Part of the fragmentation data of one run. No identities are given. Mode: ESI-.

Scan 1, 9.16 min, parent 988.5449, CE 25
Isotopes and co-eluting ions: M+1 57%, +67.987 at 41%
vs 60-100%: 112.9838
m 5-25%: 180.9706
w 0-5%: 794.4984, 388.2417, 303.2303, 294.0483, 180.1290

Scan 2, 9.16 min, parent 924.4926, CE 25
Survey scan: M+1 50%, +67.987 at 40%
vs 60-100%: 788.5190, 327.2305
s 25-60%: 856.5122, 283.2394, 281.2467
m 5-25%: 478.2868, 419.2537, 327.1900, 140.0092, 112.9838

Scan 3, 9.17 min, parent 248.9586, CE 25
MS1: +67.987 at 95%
vs 60-100%: 112.9838
m 5-25%: 180.9104
w 0-5%: 234.8385, 180.9711

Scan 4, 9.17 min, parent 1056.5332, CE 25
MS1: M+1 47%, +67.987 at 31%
vs 60-100%: 112.9838
m 5-25%: 248.9594, 248.8985, 180.9720
w 0-5%: 91.9785, 89.0139

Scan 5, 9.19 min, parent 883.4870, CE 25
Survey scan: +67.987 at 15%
vs 60-100%: 747.5168, 281.2459
m 5-25%: 880.9670, 713.4408, 366.3391, 255.2289, 222.8765

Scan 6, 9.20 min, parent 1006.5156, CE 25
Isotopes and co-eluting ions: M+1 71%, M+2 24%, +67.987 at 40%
vs 60-100%: 112.9838
m 5-25%: 248.8977, 180.9712
w 0-5%: 747.3318, 248.9583, 231.0919, 125.9062

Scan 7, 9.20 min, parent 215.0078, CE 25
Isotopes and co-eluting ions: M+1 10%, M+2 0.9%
vs 60-100%: 215.0078
w 0-5%: 215.0575, 215.0465, 214.9684, 214.9595

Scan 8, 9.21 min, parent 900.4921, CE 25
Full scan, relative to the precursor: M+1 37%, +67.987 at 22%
vs 60-100%: 832.5046
s 25-60%: 546.2758, 419.2524
m 5-25%: 900.5004, 745.4697, 667.7905, 566.2484, 303.2326, 283.2640, 152.9938

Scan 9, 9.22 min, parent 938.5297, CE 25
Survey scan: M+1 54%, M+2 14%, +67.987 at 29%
vs 60-100%: 112.9838
m 5-25%: 180.9710

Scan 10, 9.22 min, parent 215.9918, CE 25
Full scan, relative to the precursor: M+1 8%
vs 60-100%: 215.9916
w 0-5%: 144.0068

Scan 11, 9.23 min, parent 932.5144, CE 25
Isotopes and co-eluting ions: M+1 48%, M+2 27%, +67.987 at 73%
vs 60-100%: 174.9541
s 25-60%: 146.9594
w 0-5%: 118.9643

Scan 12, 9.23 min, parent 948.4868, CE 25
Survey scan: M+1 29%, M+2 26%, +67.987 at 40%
vs 60-100%: 146.9366
s 25-60%: 190.9264, 102.9469
w 0-5%: 532.4476, 201.1252, 129.1599

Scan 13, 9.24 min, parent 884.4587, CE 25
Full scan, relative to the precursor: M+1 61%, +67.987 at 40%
vs 60-100%: 126.9031
m 5-25%: 742.5317, 279.2305, 255.2314
w 0-5%: 777.9354, 543.1013, 110.9333, 109.0220, 99.1043

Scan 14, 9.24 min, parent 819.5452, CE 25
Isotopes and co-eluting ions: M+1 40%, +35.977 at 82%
vs 60-100%: 594.3807, 281.4986, 279.2295, 275.1435

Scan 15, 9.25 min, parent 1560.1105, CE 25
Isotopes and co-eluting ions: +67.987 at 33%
vs 60-100%: 742.5349, 279.2308
s 25-60%: 255.2306
m 5-25%: 480.3083
w 0-5%: 802.5577, 301.5280, 82.5034

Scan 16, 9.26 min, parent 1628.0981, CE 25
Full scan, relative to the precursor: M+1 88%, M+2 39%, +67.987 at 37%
vs 60-100%: 112.9838
m 5-25%: 797.6786, 742.5397, 279.2302, 214.0485, 190.5995, 137.5694, 112.3934, 102.9026, 78.6679

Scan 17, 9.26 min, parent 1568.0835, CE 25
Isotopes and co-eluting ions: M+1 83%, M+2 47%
vs 60-100%: 810.5224, 723.4987, 419.2548, 283.2628
s 25-60%: 437.2641, 303.2292, 301.5533, 152.9939, 78.9571
m 5-25%: 139.6439

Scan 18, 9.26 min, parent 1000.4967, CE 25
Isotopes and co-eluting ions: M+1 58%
vs 60-100%: 174.9540
m 5-25%: 242.9412, 146.9597
w 0-5%: 921.4840, 218.0621

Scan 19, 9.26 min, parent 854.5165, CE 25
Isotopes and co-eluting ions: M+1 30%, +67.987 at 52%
vs 60-100%: 96.9583
m 5-25%: 303.2294
w 0-5%: 794.5469, 304.2338, 282.2505, 281.2468, 230.1945, 79.9555

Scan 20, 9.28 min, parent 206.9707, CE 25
vs 60-100%: 162.9809
s 25-60%: 206.9707
m 5-25%: 118.9912
w 0-5%: 164.8936, 121.0274

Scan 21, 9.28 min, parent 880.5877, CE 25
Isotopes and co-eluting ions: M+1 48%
vs 60-100%: 283.2621, 201.1114, 171.1007
s 25-60%: 125.0951, 96.9584
m 5-25%: 692.4475, 662.4299, 508.3393, 187.0964, 168.0428

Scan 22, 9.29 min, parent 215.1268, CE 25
vs 60-100%: 215.0078
w 0-5%: 215.1251, 215.0572, 215.0465, 214.9589

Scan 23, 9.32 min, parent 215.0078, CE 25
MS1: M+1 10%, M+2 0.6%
vs 60-100%: 215.0076
w 0-5%: 215.0571, 215.0463

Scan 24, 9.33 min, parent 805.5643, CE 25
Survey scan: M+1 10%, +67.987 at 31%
vs 60-100%: 745.5430, 280.2341, 279.2307
s 25-60%: 281.2372, 256.2350, 255.2310
m 5-25%: 744.5337, 282.2390, 257.2378, 161.0150

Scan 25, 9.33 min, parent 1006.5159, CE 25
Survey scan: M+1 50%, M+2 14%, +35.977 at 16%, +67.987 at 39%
vs 60-100%: 112.9838
m 5-25%: 180.9711
w 0-5%: 778.1443, 444.9013, 369.3838, 302.9197, 248.9570, 114.9478

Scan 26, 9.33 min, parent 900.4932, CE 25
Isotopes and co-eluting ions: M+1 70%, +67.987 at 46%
vs 60-100%: 832.5052
s 25-60%: 546.2808, 419.2519, 283.2618
m 5-25%: 900.4850, 854.4750, 745.4783, 566.2476, 303.2304, 152.9943

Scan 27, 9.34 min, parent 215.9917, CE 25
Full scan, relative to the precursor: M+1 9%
vs 60-100%: 215.9913
w 0-5%: 144.0072

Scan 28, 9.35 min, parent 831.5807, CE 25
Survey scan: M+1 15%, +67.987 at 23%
vs 60-100%: 771.5578, 281.2404, 280.2342, 279.2305
s 25-60%: 282.2502
m 5-25%: 770.5552, 507.3194, 283.2521, 280.2052, 179.1493

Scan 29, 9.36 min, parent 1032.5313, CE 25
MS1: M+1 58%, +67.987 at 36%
vs 60-100%: 112.9837
m 5-25%: 743.2776, 701.6644, 453.4738
w 0-5%: 643.9005, 418.2967

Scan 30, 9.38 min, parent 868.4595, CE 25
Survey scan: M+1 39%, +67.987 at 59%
vs 60-100%: 868.4631
s 25-60%: 536.2265, 303.2310
m 5-25%: 832.4954, 584.4524, 584.2274, 433.1844, 385.1871, 297.9992, 255.2307

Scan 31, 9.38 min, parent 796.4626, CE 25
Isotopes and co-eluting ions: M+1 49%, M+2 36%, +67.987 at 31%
vs 60-100%: 303.2308
s 25-60%: 796.4659, 738.5027, 255.2305
m 5-25%: 452.2741, 361.1895, 259.2407
w 0-5%: 144.8906, 128.9549, 121.9265

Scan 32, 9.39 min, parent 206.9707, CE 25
vs 60-100%: 162.9809
s 25-60%: 206.9707
m 5-25%: 118.9911
w 0-5%: 164.8937, 121.0277

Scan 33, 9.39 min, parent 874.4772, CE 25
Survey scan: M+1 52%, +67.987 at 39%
vs 60-100%: 738.5032, 303.2306
s 25-60%: 255.2310
m 5-25%: 806.4855, 452.2760, 259.2409, 112.9838
w 0-5%: 196.0360, 140.0102

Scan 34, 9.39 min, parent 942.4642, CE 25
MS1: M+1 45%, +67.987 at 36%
vs 60-100%: 738.5035, 303.2306
s 25-60%: 255.2308, 112.9838
m 5-25%: 806.4959, 452.2756, 303.2698
w 0-5%: 738.6520, 259.2405, 158.9759

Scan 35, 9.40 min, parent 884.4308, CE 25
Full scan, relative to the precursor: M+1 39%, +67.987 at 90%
vs 60-100%: 792.4228, 552.2003
s 25-60%: 600.2003, 508.2105
m 5-25%: 884.4402, 556.2091, 524.2047, 285.9772, 126.9034, 96.9582

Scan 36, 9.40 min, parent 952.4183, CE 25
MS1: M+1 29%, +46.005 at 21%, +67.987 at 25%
vs 60-100%: 792.4235, 552.2006
s 25-60%: 600.1987, 508.2112, 146.9369
m 5-25%: 303.2314, 288.7739, 285.9768, 190.9259, 126.9025

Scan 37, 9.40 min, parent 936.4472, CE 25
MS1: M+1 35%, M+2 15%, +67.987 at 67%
vs 60-100%: 868.4601
s 25-60%: 174.9543
m 5-25%: 690.0194, 536.2274, 433.1893, 303.2302, 297.9991, 78.9288

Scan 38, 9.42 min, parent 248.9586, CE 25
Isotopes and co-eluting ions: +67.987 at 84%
vs 60-100%: 112.9838
m 5-25%: 180.9106
w 0-5%: 136.9078

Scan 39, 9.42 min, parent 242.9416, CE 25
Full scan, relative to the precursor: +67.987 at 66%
vs 60-100%: 174.9541
s 25-60%: 146.9592

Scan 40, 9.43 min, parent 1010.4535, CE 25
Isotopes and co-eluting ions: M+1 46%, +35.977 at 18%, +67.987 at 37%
vs 60-100%: 738.5011, 303.2318, 112.9837
m 5-25%: 806.4839, 802.5674, 255.2313, 252.2112, 204.1459, 129.8252, 81.0282

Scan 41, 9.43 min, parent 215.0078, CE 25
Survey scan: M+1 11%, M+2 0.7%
vs 60-100%: 215.0078
w 0-5%: 215.0574, 214.9691, 214.9595

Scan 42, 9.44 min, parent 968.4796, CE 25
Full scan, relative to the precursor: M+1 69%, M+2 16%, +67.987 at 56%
vs 60-100%: 764.5187, 303.2306
s 25-60%: 832.5082, 281.2474, 112.9836
m 5-25%: 900.5012, 529.2389, 478.2936, 329.2468, 228.2379

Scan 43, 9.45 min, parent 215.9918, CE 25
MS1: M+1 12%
vs 60-100%: 215.9913
w 0-5%: 144.0071

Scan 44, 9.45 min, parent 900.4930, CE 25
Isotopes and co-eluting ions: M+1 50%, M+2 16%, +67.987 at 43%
vs 60-100%: 764.5192, 303.2306
s 25-60%: 281.2466
m 5-25%: 832.5063, 478.2900, 112.9839
w 0-5%: 546.2761, 419.2524, 283.2620, 259.2411

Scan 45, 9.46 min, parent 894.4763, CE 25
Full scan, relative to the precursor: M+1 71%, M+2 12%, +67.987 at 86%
vs 60-100%: 894.4760
s 25-60%: 562.2403, 303.2307
m 5-25%: 584.2256, 433.1881, 311.1726, 298.0006, 281.2485, 126.9035, 112.9838

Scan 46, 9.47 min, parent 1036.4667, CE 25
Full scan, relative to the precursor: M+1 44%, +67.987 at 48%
vs 60-100%: 764.5170, 303.2311
s 25-60%: 832.4985, 281.2460, 112.9839
m 5-25%: 791.4058, 749.2964, 478.2893, 180.8969, 87.8660

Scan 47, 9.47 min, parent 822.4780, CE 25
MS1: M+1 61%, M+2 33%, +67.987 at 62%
vs 60-100%: 303.2303
s 25-60%: 822.4735, 764.5180, 281.2467
m 5-25%: 478.2923, 259.2387
w 0-5%: 639.3934, 427.1586, 404.3676, 96.1034

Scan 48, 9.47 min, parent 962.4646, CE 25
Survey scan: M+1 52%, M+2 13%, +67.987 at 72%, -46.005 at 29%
vs 60-100%: 894.4742
s 25-60%: 174.9533
m 5-25%: 584.2293, 562.2410, 433.1882, 303.6923, 303.2308, 297.9987, 234.8495, 112.9837

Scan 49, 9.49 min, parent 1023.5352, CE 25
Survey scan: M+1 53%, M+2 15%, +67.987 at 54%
vs 60-100%: 887.5607
m 5-25%: 581.3091, 419.2558, 305.2470, 283.2625, 241.0103
w 0-5%: 887.7546, 823.9137, 667.2836, 375.0895

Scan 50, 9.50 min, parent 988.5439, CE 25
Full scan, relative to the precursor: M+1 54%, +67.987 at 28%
vs 60-100%: 112.9838
m 5-25%: 312.9391, 180.9705
w 0-5%: 864.8713, 635.7524, 602.2123, 283.8500, 264.1049, 164.0631, 103.8922

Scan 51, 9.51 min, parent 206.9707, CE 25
vs 60-100%: 162.9809
s 25-60%: 206.9708
m 5-25%: 118.9911
w 0-5%: 164.8936, 121.0278

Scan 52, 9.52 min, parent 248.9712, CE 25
vs 60-100%: 248.9712, 112.9838
m 5-25%: 180.9104

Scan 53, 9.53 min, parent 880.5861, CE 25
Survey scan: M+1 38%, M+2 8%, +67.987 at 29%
vs 60-100%: 283.2621, 171.1007, 96.9583
s 25-60%: 201.1110, 125.0956
m 5-25%: 692.4413, 662.4355, 508.3368, 157.1212, 102.0870

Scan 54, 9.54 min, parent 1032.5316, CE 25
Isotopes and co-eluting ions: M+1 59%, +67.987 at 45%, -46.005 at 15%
vs 60-100%: 112.9837
m 5-25%: 248.9590, 248.8981, 180.9709
w 0-5%: 331.1927, 326.1804, 136.9089

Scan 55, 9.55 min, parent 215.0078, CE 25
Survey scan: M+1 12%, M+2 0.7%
vs 60-100%: 215.0077
w 0-5%: 215.0569, 215.0468

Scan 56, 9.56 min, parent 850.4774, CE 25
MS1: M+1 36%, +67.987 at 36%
vs 60-100%: 714.5032, 279.2308
s 25-60%: 255.2305
m 5-25%: 782.4906, 452.2739, 112.9838
w 0-5%: 790.5294, 400.8591, 327.2316, 144.8830

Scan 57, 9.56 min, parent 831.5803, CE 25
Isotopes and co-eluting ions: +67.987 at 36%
vs 60-100%: 771.5604, 307.2530, 306.2497, 305.2468
s 25-60%: 256.2342, 255.2310
m 5-25%: 770.5555, 308.2573, 279.2332, 257.2367

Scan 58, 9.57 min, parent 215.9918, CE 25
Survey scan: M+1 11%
vs 60-100%: 215.9915
w 0-5%: 144.0071

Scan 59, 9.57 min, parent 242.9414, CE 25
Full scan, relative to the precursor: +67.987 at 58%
vs 60-100%: 174.9541
s 25-60%: 146.9592
w 0-5%: 225.1472, 110.0229

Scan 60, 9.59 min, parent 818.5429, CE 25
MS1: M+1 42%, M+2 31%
vs 60-100%: 305.2463
s 25-60%: 768.5494, 255.2309
m 5-25%: 329.2454, 161.8540, 148.9807, 135.9574, 87.0784

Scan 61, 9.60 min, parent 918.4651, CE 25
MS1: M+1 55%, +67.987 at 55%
vs 60-100%: 714.5021, 279.2308
s 25-60%: 255.2323, 112.9838
m 5-25%: 782.4882, 752.7379, 542.1751, 452.2734
w 0-5%: 369.8319, 110.9256

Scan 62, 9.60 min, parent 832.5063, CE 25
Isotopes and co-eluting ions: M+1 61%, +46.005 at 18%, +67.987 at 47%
vs 60-100%: 303.2307
s 25-60%: 832.5049, 764.5212, 546.2764, 281.2473
m 5-25%: 745.4694, 419.2525, 305.2475, 283.2616, 152.9942

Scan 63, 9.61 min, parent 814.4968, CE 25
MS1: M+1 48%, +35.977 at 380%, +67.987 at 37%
vs 60-100%: 746.5080, 327.2305
s 25-60%: 436.2791, 283.2420
m 5-25%: 418.2681, 326.2195, 251.1186, 229.1943, 137.8351, 110.9335

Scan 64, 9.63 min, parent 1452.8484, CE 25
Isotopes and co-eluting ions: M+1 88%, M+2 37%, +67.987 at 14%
vs 60-100%: 306.0822
s 25-60%: 729.0450, 471.9611, 312.2101, 279.2301, 222.1521, 123.0938

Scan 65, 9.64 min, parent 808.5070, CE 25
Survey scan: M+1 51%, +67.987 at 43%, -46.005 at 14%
vs 60-100%: 279.2307
s 25-60%: 740.5204, 281.2464
w 0-5%: 808.5082, 478.2894, 140.0100

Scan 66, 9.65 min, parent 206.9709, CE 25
vs 60-100%: 162.9810
s 25-60%: 206.9708
m 5-25%: 118.9912
w 0-5%: 164.8938, 161.0446, 121.0277

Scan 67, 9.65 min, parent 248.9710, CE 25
vs 60-100%: 248.9712, 112.9837
m 5-25%: 180.9105
w 0-5%: 136.9079

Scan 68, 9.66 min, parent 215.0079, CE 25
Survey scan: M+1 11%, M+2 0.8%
vs 60-100%: 215.0078
w 0-5%: 215.1266, 215.0563, 215.0471, 214.9583

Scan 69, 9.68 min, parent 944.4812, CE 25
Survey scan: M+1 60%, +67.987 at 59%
vs 60-100%: 740.5200, 279.2309
s 25-60%: 281.2462, 112.9836
m 5-25%: 808.5034, 578.3354, 478.2916, 439.5264
w 0-5%: 369.2388, 273.9624

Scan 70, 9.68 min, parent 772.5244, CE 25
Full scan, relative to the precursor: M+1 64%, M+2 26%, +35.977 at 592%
vs 60-100%: 327.2309
s 25-60%: 772.5302, 462.2949, 283.2411
m 5-25%: 671.2472, 440.1052, 397.8178, 279.2307, 233.7680, 113.9023

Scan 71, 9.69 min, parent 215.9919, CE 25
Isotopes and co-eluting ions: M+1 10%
vs 60-100%: 215.9914
w 0-5%: 144.0071

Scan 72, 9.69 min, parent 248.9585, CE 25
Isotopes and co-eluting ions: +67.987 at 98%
vs 60-100%: 112.9838
m 5-25%: 180.9105
w 0-5%: 136.9081

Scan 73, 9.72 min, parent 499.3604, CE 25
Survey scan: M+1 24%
vs 60-100%: 255.2308, 125.0954
s 25-60%: 499.3603, 294.8845, 261.1324, 243.1223, 187.0953
m 5-25%: 174.9539, 158.9755, 97.0637

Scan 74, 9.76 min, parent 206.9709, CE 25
vs 60-100%: 162.9809
s 25-60%: 206.9707
m 5-25%: 118.9912
w 0-5%: 164.8935, 163.1108, 161.0432, 139.0004, 121.0277

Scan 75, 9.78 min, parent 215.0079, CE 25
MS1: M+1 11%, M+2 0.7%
vs 60-100%: 215.0078
w 0-5%: 214.9580

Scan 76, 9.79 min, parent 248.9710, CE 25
vs 60-100%: 112.9838
s 25-60%: 248.9712
m 5-25%: 180.9105
w 0-5%: 180.9711, 136.9080

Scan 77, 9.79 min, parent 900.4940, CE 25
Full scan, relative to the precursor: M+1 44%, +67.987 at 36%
vs 60-100%: 764.5186, 329.2473
s 25-60%: 832.5033, 301.2162, 255.2306
m 5-25%: 527.6622, 453.8173, 303.2319, 283.2611, 112.9837

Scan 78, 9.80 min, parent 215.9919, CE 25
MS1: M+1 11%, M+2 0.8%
vs 60-100%: 215.9916
w 0-5%: 144.0072

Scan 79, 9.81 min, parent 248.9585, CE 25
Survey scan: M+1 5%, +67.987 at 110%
vs 60-100%: 112.9838
m 5-25%: 180.9107
w 0-5%: 136.9080

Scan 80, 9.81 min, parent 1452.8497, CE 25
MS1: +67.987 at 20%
vs 60-100%: 718.1282, 592.7172, 306.0790, 168.0358
s 25-60%: 301.3129, 109.0699

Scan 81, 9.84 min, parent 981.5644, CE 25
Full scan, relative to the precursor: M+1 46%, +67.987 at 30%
vs 60-100%: 913.5765
m 5-25%: 419.2541, 331.2612, 283.2635, 242.0230, 241.0084, 160.7989, 110.9304

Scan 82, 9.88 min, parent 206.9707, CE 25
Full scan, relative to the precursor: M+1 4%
vs 60-100%: 162.9809
s 25-60%: 206.9708
m 5-25%: 118.9911
w 0-5%: 164.8932, 121.0274

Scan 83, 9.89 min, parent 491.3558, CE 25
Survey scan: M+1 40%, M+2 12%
vs 60-100%: 452.1315, 214.8815, 189.9416, 105.0390, 97.1091, 95.0260, 82.8672

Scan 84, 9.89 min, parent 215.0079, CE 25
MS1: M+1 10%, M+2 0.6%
vs 60-100%: 215.0077
w 0-5%: 215.0559, 215.0467, 214.9578

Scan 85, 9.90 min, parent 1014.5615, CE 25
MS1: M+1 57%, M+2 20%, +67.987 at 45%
vs 60-100%: 112.9837
m 5-25%: 180.9707

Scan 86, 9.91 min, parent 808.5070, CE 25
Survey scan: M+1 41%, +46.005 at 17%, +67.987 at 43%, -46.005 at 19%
vs 60-100%: 305.2461
s 25-60%: 740.5237, 255.2304
m 5-25%: 353.2370, 281.2467, 279.2303, 184.0870, 168.0367

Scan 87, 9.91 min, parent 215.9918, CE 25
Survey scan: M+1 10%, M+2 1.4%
vs 60-100%: 215.9914
w 0-5%: 144.0073

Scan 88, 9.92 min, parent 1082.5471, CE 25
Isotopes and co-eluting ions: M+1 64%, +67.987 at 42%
vs 60-100%: 112.9837
m 5-25%: 248.9589, 180.9713
w 0-5%: 698.4440, 471.2248, 248.8989, 180.8970, 168.0430, 157.9035, 136.9069

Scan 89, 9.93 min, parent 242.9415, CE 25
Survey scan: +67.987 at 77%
vs 60-100%: 174.9541
s 25-60%: 146.9592

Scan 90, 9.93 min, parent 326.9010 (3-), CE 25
vs 60-100%: 190.9263, 146.9367
m 5-25%: 301.5663, 301.5262, 174.9550, 102.9470
w 0-5%: 112.9841, 110.9351, 77.1505

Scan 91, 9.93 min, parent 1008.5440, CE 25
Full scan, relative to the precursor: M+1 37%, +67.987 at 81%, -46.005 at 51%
vs 60-100%: 174.9542
s 25-60%: 146.9590
m 5-25%: 434.7868, 429.0412, 427.8214, 104.9515, 88.0729

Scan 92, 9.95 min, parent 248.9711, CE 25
vs 60-100%: 248.9712, 112.9838
m 5-25%: 180.9105
w 0-5%: 136.9080

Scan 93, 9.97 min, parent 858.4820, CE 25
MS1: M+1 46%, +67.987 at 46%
vs 60-100%: 722.5037, 303.2305
s 25-60%: 329.2460
m 5-25%: 790.5235, 436.2814, 285.2569, 281.2465, 230.1828, 112.9840, 110.9230

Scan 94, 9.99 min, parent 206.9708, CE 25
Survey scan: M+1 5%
vs 60-100%: 162.9809
s 25-60%: 206.9707
m 5-25%: 118.9913
w 0-5%: 164.8938, 121.0280

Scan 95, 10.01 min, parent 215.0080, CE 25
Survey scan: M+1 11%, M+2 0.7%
vs 60-100%: 215.0078
w 0-5%: 215.1258, 215.0560, 214.9581

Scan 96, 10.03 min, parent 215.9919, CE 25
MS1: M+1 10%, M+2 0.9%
vs 60-100%: 215.9915
w 0-5%: 144.0070

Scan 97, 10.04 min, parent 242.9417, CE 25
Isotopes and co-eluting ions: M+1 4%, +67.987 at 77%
vs 60-100%: 174.9541
s 25-60%: 146.9593

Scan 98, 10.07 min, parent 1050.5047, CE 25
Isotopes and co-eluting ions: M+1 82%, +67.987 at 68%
vs 60-100%: 112.9838
s 25-60%: 180.9711
m 5-25%: 648.9890, 647.0264, 248.9579, 248.8997, 180.8980, 136.9083
w 0-5%: 358.7509

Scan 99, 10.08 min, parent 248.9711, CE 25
vs 60-100%: 248.9712, 112.9838
m 5-25%: 180.9105
w 0-5%: 136.9081

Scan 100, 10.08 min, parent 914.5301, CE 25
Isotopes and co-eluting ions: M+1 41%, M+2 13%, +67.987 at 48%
vs 60-100%: 112.9838
m 5-25%: 180.9716

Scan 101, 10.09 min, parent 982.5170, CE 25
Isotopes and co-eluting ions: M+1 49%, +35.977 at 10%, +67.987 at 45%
vs 60-100%: 112.9838
m 5-25%: 248.9583, 180.9708
w 0-5%: 882.4538, 455.8044, 248.8977, 180.8983, 133.0925

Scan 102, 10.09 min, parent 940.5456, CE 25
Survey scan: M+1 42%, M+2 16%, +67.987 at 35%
vs 60-100%: 112.9838
m 5-25%: 180.9711
w 0-5%: 744.5499, 325.0395

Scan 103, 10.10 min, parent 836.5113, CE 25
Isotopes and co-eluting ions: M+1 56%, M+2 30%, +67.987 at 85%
vs 60-100%: 102.9551
m 5-25%: 454.1703, 283.2634, 101.9930

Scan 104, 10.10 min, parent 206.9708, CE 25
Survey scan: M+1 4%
vs 60-100%: 162.9809
s 25-60%: 206.9708
m 5-25%: 118.9912
w 0-5%: 164.8935, 121.0276

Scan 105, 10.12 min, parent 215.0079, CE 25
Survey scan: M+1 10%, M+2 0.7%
vs 60-100%: 215.0078
w 0-5%: 214.9582

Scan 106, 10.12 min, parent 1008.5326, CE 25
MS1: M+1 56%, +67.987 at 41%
vs 60-100%: 112.9838
m 5-25%: 248.9586, 180.9712
w 0-5%: 248.8971, 180.8967, 136.9081

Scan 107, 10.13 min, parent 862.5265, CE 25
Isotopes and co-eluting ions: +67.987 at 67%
vs 60-100%: 102.9550
w 0-5%: 281.2449, 270.1618, 201.0113, 136.8371, 125.8707, 124.1267, 110.9296

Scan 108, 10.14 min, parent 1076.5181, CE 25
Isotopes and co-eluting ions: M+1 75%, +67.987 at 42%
vs 60-100%: 112.9838
s 25-60%: 248.9579
m 5-25%: 248.8979, 231.2225, 180.9713, 180.8978, 136.9075
w 0-5%: 312.8160, 118.9425

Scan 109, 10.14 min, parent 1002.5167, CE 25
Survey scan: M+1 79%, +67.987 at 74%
vs 60-100%: 174.9541
m 5-25%: 242.9414, 146.9591
w 0-5%: 672.7736, 501.1277

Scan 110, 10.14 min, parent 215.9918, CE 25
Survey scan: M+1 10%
vs 60-100%: 215.9913
w 0-5%: 144.0070

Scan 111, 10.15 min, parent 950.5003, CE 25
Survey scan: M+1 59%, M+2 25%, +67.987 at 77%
vs 60-100%: 146.9367
s 25-60%: 190.9265, 102.9469
w 0-5%: 905.5505, 597.3292

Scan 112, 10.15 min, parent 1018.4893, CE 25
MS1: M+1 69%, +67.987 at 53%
vs 60-100%: 190.9265, 146.9365
s 25-60%: 102.9471
m 5-25%: 752.4519, 596.3046, 174.9535, 168.0380, 91.9850

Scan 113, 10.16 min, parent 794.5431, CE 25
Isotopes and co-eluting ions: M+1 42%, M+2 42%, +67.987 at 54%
vs 60-100%: 281.2466
s 25-60%: 744.5503, 255.2309
m 5-25%: 480.3059
w 0-5%: 303.2304, 283.2608, 168.0406

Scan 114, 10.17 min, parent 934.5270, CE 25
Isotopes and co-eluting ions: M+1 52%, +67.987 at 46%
vs 60-100%: 174.9542
s 25-60%: 146.9592
w 0-5%: 118.9643

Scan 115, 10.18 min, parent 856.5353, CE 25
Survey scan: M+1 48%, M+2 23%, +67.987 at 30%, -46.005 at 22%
vs 60-100%: 96.9583
s 25-60%: 304.2343, 303.2306
m 5-25%: 796.5723, 795.5729, 305.2381, 284.2649, 283.2620
w 0-5%: 259.2413, 79.9554

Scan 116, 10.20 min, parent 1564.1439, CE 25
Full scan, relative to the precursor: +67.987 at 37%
vs 60-100%: 744.5501, 281.2464
s 25-60%: 255.2309
m 5-25%: 745.5557, 480.3049
w 0-5%: 804.5688, 282.2492, 82.7269

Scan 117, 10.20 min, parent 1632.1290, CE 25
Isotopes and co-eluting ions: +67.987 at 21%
vs 60-100%: 112.9838
m 5-25%: 744.5521, 301.5576, 281.2475, 255.2318
w 0-5%: 1307.4065, 150.0341, 112.2132, 87.5417, 78.6648

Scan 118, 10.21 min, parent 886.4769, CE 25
vs 60-100%: 126.9032
m 5-25%: 744.5527, 281.2468, 264.9864, 255.2319
w 0-5%: 116.1559

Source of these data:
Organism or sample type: Mus musculus
Acquired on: Thermo Q Exactive Plus Orbitrap
Preparation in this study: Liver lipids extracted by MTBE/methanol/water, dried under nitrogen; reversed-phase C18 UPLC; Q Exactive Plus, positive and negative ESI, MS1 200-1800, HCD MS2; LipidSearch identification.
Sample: time: 16 weeks; genotype: wild type; treatment: high-fat diet; method: negative mode, reversed phase C18; material: liver
Dataset: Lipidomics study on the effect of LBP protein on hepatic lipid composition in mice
